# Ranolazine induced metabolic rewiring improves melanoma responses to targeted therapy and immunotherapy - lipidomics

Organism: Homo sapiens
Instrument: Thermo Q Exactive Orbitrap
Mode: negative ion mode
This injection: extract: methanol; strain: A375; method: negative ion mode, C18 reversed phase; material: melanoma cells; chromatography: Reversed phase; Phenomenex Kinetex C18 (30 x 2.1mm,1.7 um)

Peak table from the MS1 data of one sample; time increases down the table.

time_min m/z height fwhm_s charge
0.21 132.029 7.9e5 3 -
0.21 225.986 7.8e5 4 -
0.21 217.029 7.7e5 5 -
0.21 253.010 6.9e5 5 -
0.21 390.805 6.7e5 5 -
0.21 392.802 6.6e5 5 -
0.21 168.027 6.2e5 5 -
0.21 356.825 6.2e5 7 -
0.21 334.843 5.0e5 6 -
0.21 450.760 5.0e5 6 -
0.21 296.869 4.0e5 6 -
0.23 292.846 7.3e6 4 -
0.23 290.849 5.7e6 4 -
0.23 234.869 5.3e6 5 -
0.23 292.828 5.1e6 5 -
0.23 352.783 4.8e6 5 -
0.23 294.825 4.8e6 5 -
0.23 272.795 4.7e6 4 -
0.23 210.842 4.4e6 5 -
0.23 350.786 3.9e6 5 -
0.23 152.883 3.6e6 4 -
0.23 150.886 3.6e6 5 -
0.23 208.845 3.4e6 4 -
0.23 294.842 3.4e6 4 -
0.23 236.866 3.3e6 5 -
0.23 468.701 3.2e6 4 -
0.23 410.742 3.2e6 4 -
0.23 234.887 2.7e6 5 -
0.23 232.890 2.5e6 6 -
0.23 354.780 2.5e6 5 -
0.23 470.698 2.4e6 4 -
0.23 374.849 2.2e6 4 -
0.23 412.739 2.2e6 4 -
0.23 490.766 2.1e6 4 -
0.23 212.839 2.1e6 4 -
0.23 514.810 2.1e6 6 -
0.23 456.852 2.0e6 6 -
0.23 318.887 1.9e6 6 -
0.23 408.745 1.9e6 5 -
0.23 372.852 1.8e6 5 -
0.23 374.831 1.7e6 6 -
0.23 376.828 1.6e6 6 -
0.23 350.804 1.6e6 4 -
0.23 492.763 1.6e6 4 -
0.23 572.769 1.5e6 5 -
0.23 512.813 1.5e6 5 -
0.23 596.814 1.5e6 6 -
0.23 516.808 1.4e6 5 -
0.23 550.722 1.4e6 4 -
0.23 548.725 1.3e6 4 -
0.23 454.855 1.3e6 5 -
0.23 154.880 1.2e6 5 -
0.23 432.807 1.2e6 4 -
0.23 434.786 1.1e6 5 -
0.23 376.846 1.0e6 4 -
0.23 352.800 9.5e5 4 -
0.23 400.890 9.2e5 6 -
0.23 236.884 8.9e5 5 -
0.23 296.839 8.9e5 4 -
0.23 348.807 8.5e5 4 -
0.23 432.790 8.0e5 5 -
0.23 548.641 7.6e5 4 -
0.23 434.804 7.1e5 4 -
0.23 430.810 6.7e5 4 -
0.23 238.863 5.8e5 5 -
0.23 368.757 5.4e5 5 -
0.23 492.680 5.3e5 4 -
0.23 278.859 5.3e5 6 -
0.23 376.810 5.2e5 7 -
0.23 490.683 5.0e5 6 -
0.23 434.768 5.0e5 6 -
0.23 436.766 4.6e5 5 -
0.23 243.062 4.4e5 6 -
0.23 145.061 2.6e5 4 -
0.25 338.937 7.0e6 7 -
0.25 258.913 6.1e6 7 -
0.25 314.893 6.1e6 6 -
0.25 316.890 5.9e6 6 -
0.25 340.917 4.8e6 7 -
0.25 178.972 4.6e6 10 -
0.25 340.934 4.2e6 7 1
0.25 420.941 4.2e6 7 1
0.25 256.934 3.9e6 7 -
0.25 502.944 3.4e6 8 -
0.25 422.920 3.4e6 8 -
0.25 198.975 2.9e6 8 -
0.25 396.896 2.7e6 6 -
0.25 398.893 2.6e6 6 -
0.25 258.931 2.4e6 7 -
0.25 316.872 2.4e6 7 -
0.25 504.923 2.3e6 6 -
0.25 504.941 2.2e6 8 -
0.25 478.899 2.2e6 7 -
0.25 398.875 2.2e6 7 -
0.25 538.855 2.0e6 6 -
0.25 480.896 1.9e6 6 -
0.25 560.902 1.7e6 6 -
0.25 200.954 1.7e6 8 -
0.25 480.878 1.7e6 7 -
0.25 260.910 1.7e6 8 -
